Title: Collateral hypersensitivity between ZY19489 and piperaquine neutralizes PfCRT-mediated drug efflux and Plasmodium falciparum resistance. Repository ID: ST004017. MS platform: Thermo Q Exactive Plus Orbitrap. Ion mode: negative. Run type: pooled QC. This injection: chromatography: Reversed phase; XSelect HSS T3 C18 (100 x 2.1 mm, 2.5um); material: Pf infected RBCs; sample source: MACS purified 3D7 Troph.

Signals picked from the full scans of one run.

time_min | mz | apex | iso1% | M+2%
1.18 | 418.975 | 1.5e5 | 15 | 15
1.18 | 500.978 | 1.3e5 | 18 | 19
1.18 | 746.989 | 1.1e5 | 26 | -
1.18 | 619.022 | 1.0e5 | - | -
1.18 | 552.992 | 9.8e4 | - | -
1.18 | 333.055 | 9.4e4 | - | -
1.18 | 701.025 | 8.2e4 | - | -
1.18 | 634.996 | 7.0e4 | - | -
1.18 | 292.004 | 6.4e4 | - | -
1.19 | 251.052 | 1.2e5 | - | -
1.19 | 210.000 | 7.1e4 | - | -
1.20 | 250.167 | 3.0e5 | 12 | -
1.20 | 173.105 | 2.5e5 | - | -
1.20 | 154.063 | 1.3e5 | - | -
1.20 | 222.135 | 5.9e4 | - | -
1.21 | 141.014 | 1.4e5 | - | -
1.21 | 255.108 | 1.3e5 | - | -
1.21 | 236.066 | 8.3e4 | - | -
1.21 | 337.112 | 5.6e4 | - | -
1.23 | 141.021 | 1.0e5 | - | -
1.23 | 184.060 | 9.1e4 | - | -
1.24 | 299.007 | 9.9e4 | - | -
1.26 | 217.004 | 3.0e5 | 9 | -
1.26 | 142.975 | 5.7e4 | - | -
1.26 | 112.986 | 5.4e4 | - | -
1.29 | 213.050 | 2.2e5 | - | -
1.29 | 186.039 | 1.6e5 | - | -
1.29 | 155.002 | 1.3e5 | - | -
1.29 | 156.028 | 1.1e5 | - | -
1.29 | 295.053 | 5.8e4 | - | -
1.30 | 227.066 | 2.3e5 | - | -
1.30 | 104.036 | 2.0e5 | - | -
1.30 | 113.036 | 6.1e4 | - | -
1.31 | 405.144 | 1.3e5 | - | -
1.31 | 305.080 | 8.0e4 | - | -
1.31 | 364.117 | 6.4e4 | - | -
1.31 | 401.099 | 6.3e4 | - | -
1.31 | 391.128 | 5.9e4 | - | -
1.32 | 335.070 | 5.8e4 | - | -
1.33 | 497.173 | 5.3e5 | 15 | 7
